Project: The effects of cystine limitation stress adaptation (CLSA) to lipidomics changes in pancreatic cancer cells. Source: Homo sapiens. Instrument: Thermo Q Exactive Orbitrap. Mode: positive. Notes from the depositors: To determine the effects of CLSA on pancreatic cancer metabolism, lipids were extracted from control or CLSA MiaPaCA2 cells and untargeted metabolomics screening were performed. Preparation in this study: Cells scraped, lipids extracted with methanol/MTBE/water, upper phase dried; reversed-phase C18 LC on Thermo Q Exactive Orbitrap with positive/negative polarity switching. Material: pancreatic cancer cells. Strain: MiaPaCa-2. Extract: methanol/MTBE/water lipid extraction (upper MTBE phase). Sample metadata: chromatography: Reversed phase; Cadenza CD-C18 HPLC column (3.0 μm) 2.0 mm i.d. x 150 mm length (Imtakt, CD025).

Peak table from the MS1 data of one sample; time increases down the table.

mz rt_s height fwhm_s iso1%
248.1857 532 4.2e5 57 -
546.3277 532 3.7e5 33 -
300.2899 532 3.5e5 15 -
328.2482 534 8.8e5 428 -
534.3278 534 8.1e5 69 -
376.1967 534 7.9e5 467 -
184.9857 534 4.9e5 32 -
291.1997 534 3.9e5 17 -
417.3043 534 3.5e5 24 -
271.1541 536 6.2e5 70 -
152.0707 536 5.7e5 179 -
187.0966 536 5.0e5 60 -
165.0911 536 4.0e5 66 -
144.1748 538 4.5e6 21 -
419.3161 538 5.0e5 28 -
220.1180 542 4.7e5 19 -
508.3766 545 4.6e6 19 26
182.9854 545 1.2e6 14 -
400.3423 545 5.1e5 17 -
211.1329 545 5.1e5 20 -
473.4315 547 8.3e5 17 -
244.1908 550 1.4e6 24 -
228.1959 550 1.3e6 17 -
445.4000 550 9.6e5 17 -
459.4159 550 5.9e5 17 -
386.3267 550 5.7e5 27 -
402.3579 550 4.7e5 24 -
237.1697 550 3.5e5 34 -
487.4473 552 1.9e6 20 42
227.2482 552 4.2e5 24 -
578.3896 554 4.2e5 19 -
236.1493 554 3.9e5 40 -
406.2433 558 1.5e6 177 -
334.2223 560 1.9e6 476 -
403.2888 560 8.4e5 363 -
262.2013 560 3.8e5 23 -
522.3639 560 3.4e5 30 -
344.2068 562 8.6e5 435 -
347.2260 562 7.2e5 26 -
453.2527 562 4.4e5 23 -
358.2952 562 4.1e5 26 -
270.2065 562 3.7e5 53 -
580.3692 562 3.6e5 24 -
317.2152 562 3.4e5 10 -
386.2537 564 1.3e6 360 21
972.4727 564 6.0e5 18 -
496.3120 564 3.4e5 15 -
944.4410 566 6.0e5 18 80
902.3946 569 4.1e6 18 53
986.4885 569 1.4e6 23 83
194.1541 569 5.6e5 74 -
886.3702 569 4.6e5 17 -
958.4560 569 4.5e5 16 67
248.1857 569 4.1e5 23 -
536.3068 569 4.0e5 13 -
231.1228 569 3.4e5 47 -
178.1591 569 3.4e5 44 -
885.3669 571 4.5e5 21 -
144.1747 572 5.3e6 32 -
316.2119 572 1.5e6 452 -
374.2902 572 1.1e6 439 -
393.2678 572 6.2e5 160 -
372.3472 572 5.1e5 22 -
973.4752 572 4.1e5 10 -
502.3013 572 3.6e5 36 -
216.1595 574 5.0e5 69 -
560.3795 577 4.6e5 69 -
298.3105 578 6.1e5 16 -
384.2381 578 4.3e5 30 -
400.2334 578 3.5e5 17 -
590.3896 578 3.4e5 17 -
359.2622 581 4.7e5 16 -
548.3068 581 3.6e5 16 -
442.3165 581 3.5e5 69 -
510.3922 583 1.7e6 18 35
473.3662 583 4.2e5 21 -
199.1806 583 3.6e5 64 -
362.3266 586 5.8e5 12 -
488.3586 586 4.2e5 50 -
202.1439 586 3.7e5 70 -
230.2116 588 7.4e5 206 -
421.2990 588 6.5e5 21 -
490.3896 588 4.5e5 18 -
213.1485 588 4.1e5 54 -
504.2804 588 3.4e5 25 -
230.1751 590 7.4e5 375 -
351.2571 590 5.0e5 74 -
209.1172 590 3.6e5 13 -
141.1386 590 3.5e5 37 -
317.2153 590 3.4e5 50 -
466.3290 592 2.5e6 16 28
472.3272 592 4.3e5 19 -
165.0910 592 4.2e5 14 -
340.2483 594 4.1e5 50 -
618.4871 594 3.6e5 10 -
288.1442 594 3.5e5 23 -
289.2204 598 5.2e5 125 -
517.3681 598 4.9e5 12 -
186.1126 598 4.7e5 24 -
346.2588 602 2.7e6 371 -
346.2224 602 2.5e6 481 -
184.9856 602 6.1e5 15 -
290.2326 602 6.0e5 58 -
543.3833 602 5.7e5 15 54
213.1122 602 5.7e5 97 -
516.3533 602 4.7e5 35 -
372.2381 605 9.3e5 360 -
182.9852 605 8.7e5 10 -
286.2014 605 5.4e5 216 -
422.3114 605 4.2e5 12 -
292.2119 605 4.2e5 49 -
401.2729 605 3.9e5 58 -
360.3109 605 3.9e5 16 -
432.3321 605 3.6e5 19 -
404.2644 607 3.9e6 453 -
277.1798 607 6.4e5 91 -
291.1632 607 5.1e5 61 -
168.1384 607 4.0e5 64 -
420.2593 609 3.0e6 481 -
449.2942 609 1.0e6 320 -
562.3585 609 6.1e5 53 -
479.3043 609 5.0e5 34 -
462.3425 609 4.7e5 15 -
333.2103 609 3.8e5 63 -
537.3465 611 4.5e5 106 -
461.3305 611 3.4e5 43 -
371.3996 614 4.8e6 15 25
462.3063 614 4.7e6 439 -
388.2694 614 2.9e6 360 -
357.3838 614 1.8e6 15 21
264.1805 614 6.3e5 13 -
373.2780 614 3.8e5 22 -
223.0965 614 3.6e5 18 -
486.3428 614 3.5e5 36 -
343.3683 616 2.2e6 15 22
344.2795 616 5.1e5 38 -
428.3008 616 4.6e5 51 -
608.3637 616 3.6e5 15 -
622.3797 616 3.4e5 13 -
290.1962 618 1.8e6 456 -
468.3451 618 1.7e6 15 29
302.1962 618 1.6e6 453 -
167.1544 618 7.2e5 187 -
356.2795 618 5.7e5 65 -
400.3058 618 4.8e5 22 -
193.1435 618 4.3e5 17 -
156.1748 618 4.2e5 21 -
428.2643 618 3.9e5 29 -
432.2958 620 2.8e6 441 -
314.2326 620 8.7e5 240 -
394.2800 620 4.9e5 25 -
173.2094 620 4.6e5 99 -
532.3120 620 4.3e5 63 -
418.3164 620 4.0e5 48 -
488.2855 620 3.8e5 43 -
235.1692 620 3.6e5 40 -
414.3579 620 3.5e5 48 -
155.1543 622 9.8e5 172 -
328.3210 622 9.2e5 16 -
375.2573 622 8.7e5 299 -
345.2466 622 5.0e5 34 -
580.3692 622 3.7e5 61 -
508.3493 624 1.8e6 16 35
424.2550 624 1.7e6 16 -
494.3334 624 9.2e5 32 -
144.1747 627 5.7e6 35 -
416.3009 627 1.0e6 363 -
466.3019 627 9.9e5 19 -
421.2629 627 8.0e5 44 -
502.3377 627 7.8e5 134 -
166.1227 627 6.4e5 41 -
332.2796 627 4.4e5 38 -
240.2322 627 4.4e5 88 -
590.3898 627 3.6e5 46 -
540.3016 627 3.6e5 31 -
352.2330 627 3.5e5 43 -
522.3638 627 3.4e5 16 -
362.2537 629 4.1e6 450 -
411.4309 629 3.5e6 13 33
446.3114 629 3.3e6 365 -
402.2852 629 3.2e6 453 -
348.2381 629 2.8e6 365 -
350.2537 629 2.4e6 379 -
332.2431 629 2.2e6 455 -
318.2275 629 2.0e6 372 -
397.4153 629 1.8e6 13 28
478.3015 629 1.7e6 334 -
372.2745 629 1.5e6 360 -
480.3174 629 1.1e6 64 38
408.2962 629 9.8e5 110 -
342.2275 629 9.4e5 363 -
369.3840 629 8.2e5 13 -
383.3996 629 7.7e5 11 -
216.1959 629 6.2e5 83 -
388.3057 629 5.9e5 65 -
578.3901 629 5.5e5 31 -
320.2431 629 5.4e5 31 -
294.1915 629 4.0e5 22 -
181.1700 629 3.8e5 82 -
474.3426 629 3.8e5 54 -
